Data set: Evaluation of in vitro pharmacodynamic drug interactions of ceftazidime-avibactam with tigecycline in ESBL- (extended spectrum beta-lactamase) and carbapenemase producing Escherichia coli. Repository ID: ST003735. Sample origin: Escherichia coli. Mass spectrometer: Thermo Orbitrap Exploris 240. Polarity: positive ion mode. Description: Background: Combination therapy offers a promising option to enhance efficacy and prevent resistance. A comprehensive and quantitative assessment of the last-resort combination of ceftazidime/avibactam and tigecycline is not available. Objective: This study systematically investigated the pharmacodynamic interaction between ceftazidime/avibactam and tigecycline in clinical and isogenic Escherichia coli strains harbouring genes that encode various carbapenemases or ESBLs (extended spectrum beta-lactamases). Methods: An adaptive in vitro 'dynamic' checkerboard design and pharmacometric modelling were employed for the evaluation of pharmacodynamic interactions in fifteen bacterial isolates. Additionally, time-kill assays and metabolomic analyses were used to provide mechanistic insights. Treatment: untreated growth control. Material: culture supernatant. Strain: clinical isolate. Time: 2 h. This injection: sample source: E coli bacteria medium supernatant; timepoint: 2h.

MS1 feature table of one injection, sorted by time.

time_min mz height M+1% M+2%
8.61 72.0806 5.1e6 - -
8.61 120.0806 1.6e6 - -
8.61 289.0904 1.4e6 12 -
8.62 86.0963 7.3e6 - -
8.62 275.2074 2.4e6 - -
8.62 414.1980 1.5e6 17 -
8.62 292.1458 1.2e6 - -
8.62 458.3332 9.8e5 28 -
8.62 325.1478 7.0e5 19 -
8.62 317.1816 6.7e5 - -
8.64 150.0581 5.0e6 - -
8.64 317.1104 1.2e6 17 -
8.64 209.0893 7.4e5 - -
8.65 70.0650 7.4e6 - -
8.65 227.6547 6.2e5 - -
8.67 459.2556 9.0e5 - -
8.67 213.1232 6.7e5 - -
8.68 277.1179 6.0e5 21 -
8.70 269.1479 6.6e5 - -
8.71 150.0581 5.7e6 7 -
8.71 401.2868 4.6e6 18 -
8.71 559.2954 6.9e5 31 -
8.71 131.1177 6.5e5 - -
8.73 447.2446 9.1e5 - -
8.74 237.0902 4.9e6 8 5
8.74 90.0548 2.6e6 - -
8.74 276.1372 1.1e6 18 -
8.74 253.0851 1.0e6 11 -
8.74 281.1129 6.2e5 20 -
8.76 72.0806 6.1e6 5 -
8.76 270.1577 2.9e6 - -
8.76 120.0653 1.6e6 - -
8.76 445.2289 9.7e5 - -
8.76 110.0704 7.4e5 - -
8.76 100.0755 7.2e5 - -
8.76 358.2162 5.9e5 - -
8.76 391.2367 5.9e5 29 -
8.77 223.1552 6.0e5 - -
8.79 364.1612 2.5e6 17 -
8.79 269.1527 1.6e6 7 12
8.79 268.1266 1.3e6 14 -
8.81 336.1914 1.3e6 - -
8.81 133.1050 1.2e6 - -
8.81 86.0599 1.0e6 - -
8.81 246.1445 9.3e5 - -
8.81 282.1421 9.1e5 - -
8.81 346.1969 8.4e5 21 -
8.82 260.1603 3.4e6 13 -
8.82 366.1630 3.0e6 14 -
8.82 120.0806 1.8e6 - -
8.82 424.2075 9.2e5 19 -
8.82 257.1494 7.2e5 - -
8.84 415.1618 1.4e6 18 -
8.84 216.1340 1.1e6 - -
8.84 145.0970 9.9e5 - -
8.85 393.1801 3.1e6 16 -
8.85 269.1105 1.8e6 - -
8.85 197.0895 1.7e6 10 -
8.85 285.1667 1.6e6 - -
8.85 431.2497 9.0e5 25 -
8.85 233.1494 7.7e5 - -
8.85 112.0755 5.7e5 - -
8.87 227.1000 2.1e6 16 -
8.87 245.1375 7.1e5 - -
8.88 339.1660 1.4e6 19 -
8.88 159.1126 1.3e6 - -
8.88 317.1816 1.1e6 - -
8.88 410.1917 9.5e5 - -
8.88 272.1602 9.4e5 - -
8.88 541.3450 7.4e5 - -
8.88 558.2874 6.3e5 - -
8.90 281.1128 8.3e5 - -
8.90 426.2456 8.1e5 - -
8.91 148.0602 9.5e5 - -
8.91 254.1212 5.9e5 - -
8.93 521.2810 4.0e6 20 -
8.93 543.2630 1.8e6 20 -
8.93 565.2447 5.7e5 - -
8.95 251.1405 4.9e6 - -
8.95 332.1811 2.9e6 - -
8.95 354.1632 1.6e6 - -
8.95 299.1000 1.3e6 - -
8.95 592.3175 1.3e6 - -
8.95 511.2365 1.2e6 - -
8.95 289.1866 1.1e6 - -
8.95 250.1442 1.1e6 - -
8.95 94.0619 9.7e5 - -
8.95 305.1080 7.9e5 - -
8.96 559.3803 3.4e6 21 -
8.96 488.2860 2.7e6 28 -
8.96 176.0915 1.8e6 - -
8.96 341.1219 8.0e5 - -
8.96 370.2079 6.3e5 - -
8.96 228.1704 5.8e5 - -
8.98 519.2286 1.6e6 - -
8.98 106.0744 7.2e5 - -
8.99 443.2240 1.7e6 - -
8.99 334.1393 1.5e6 - -
8.99 373.2804 1.4e6 - -
8.99 87.0439 1.3e6 - -
8.99 261.0901 1.2e6 - -
8.99 360.2618 1.0e6 - -
8.99 348.1759 9.2e5 - -
8.99 281.0740 6.2e5 - -
9.01 123.0778 6.2e6 - -
9.01 465.2065 1.6e6 - -
9.01 386.2587 1.5e6 - -
9.01 228.4181 1.5e6 - -
9.01 393.2489 1.4e6 - -
9.01 403.2284 9.0e5 - -
9.01 291.0972 8.9e5 - -
9.01 144.0628 8.4e5 - -
9.01 296.0659 8.3e5 - -
9.01 302.1818 7.6e5 - -
9.01 539.2812 7.3e5 - -
9.01 442.2290 6.5e5 - -
9.02 228.4155 1.3e6 - -
9.02 216.1421 6.7e5 - -
9.02 193.1313 6.4e5 - -
9.04 122.0624 5.3e6 - -
9.04 489.2545 4.4e6 20 -
9.04 717.5218 8.6e5 - -
9.04 84.0806 6.3e5 - -
9.06 122.1000 4.3e6 - -
9.06 253.1180 4.0e6 - -
9.06 74.0598 3.4e6 - -
9.06 521.2808 2.8e6 - -
9.06 337.1478 2.4e6 21 -
9.06 122.0883 2.3e6 - -
9.06 122.0899 1.9e6 - -
9.06 575.3024 1.7e6 - -
9.06 384.1735 1.6e6 - -
9.06 148.0602 1.1e6 - -
9.06 421.2550 9.3e5 - -
9.07 344.1811 6.9e6 16 -
9.07 122.0853 5.4e6 - -
9.07 129.0655 4.9e6 10 -
9.07 148.0773 8.8e5 - -
9.07 596.3028 8.0e5 - -
9.07 323.1322 6.9e5 - -
9.09 308.1236 1.9e6 - -
9.09 122.1169 1.3e6 - -
9.09 244.1289 1.1e6 - -
9.09 531.2764 8.8e5 - -
9.10 122.0872 1.6e6 - -
9.10 712.3607 6.2e5 - -
9.10 578.3029 6.1e5 - -
9.12 70.0650 5.4e6 - -
9.12 102.0548 2.4e6 - -
9.12 124.0786 1.3e6 - -
9.13 132.0653 3.7e6 - -
9.13 263.1386 9.2e5 - -
9.15 301.1502 2.2e6 15 -
9.15 332.3307 1.6e6 29 -
9.15 473.2348 1.3e6 - -
9.15 364.1533 6.3e5 - -
9.16 424.2074 3.0e6 22 -
9.16 217.1291 1.8e6 - -
9.16 359.1920 1.6e6 18 -
9.16 283.1395 1.2e6 - -
9.16 505.2318 9.9e5 - -
9.16 738.3769 6.0e5 36 -
9.18 134.0809 2.4e6 - -
9.18 306.1655 1.0e6 - -
9.19 86.0963 7.6e6 - -
9.19 362.1917 7.5e6 17 -
9.19 521.2810 5.5e6 21 -
9.19 86.0599 1.1e6 - -
9.19 622.3282 1.0e6 - -
9.19 262.1415 9.8e5 - -
9.19 148.0602 9.7e5 - -
9.19 543.2632 8.9e5 - -
9.19 122.1005 6.0e5 - -
9.21 176.1027 1.1e6 - -
9.21 414.1978 8.2e5 26 -
9.21 287.1032 7.7e5 - -
9.21 605.3128 6.0e5 - -
9.23 475.2393 4.3e6 24 4
9.23 345.1764 2.8e6 13 -
9.23 368.2287 2.2e6 22 -
9.23 367.1583 7.2e5 - -
9.23 428.2137 6.5e5 - -
9.23 159.0762 6.5e5 - -
9.23 626.3049 6.2e5 29 -
9.24 283.1275 5.8e6 14 -
9.24 357.1765 5.5e6 16 -
9.24 589.3657 2.8e6 31 5
9.24 322.1427 2.6e6 16 -
9.24 334.1394 1.7e6 33 -
9.24 474.2553 8.9e5 17 -
9.26 318.1656 1.8e6 14 -
9.26 271.1510 8.4e5 - -
9.27 118.0861 7.0e6 - -
9.27 150.0581 4.8e6 - -
9.27 239.1024 2.2e6 16 -
9.29 72.0806 4.9e6 - -
9.29 502.3340 4.7e6 24 4
9.29 182.0922 3.4e6 - -
9.29 455.2242 7.6e5 - -
9.30 403.1754 3.0e6 13 5
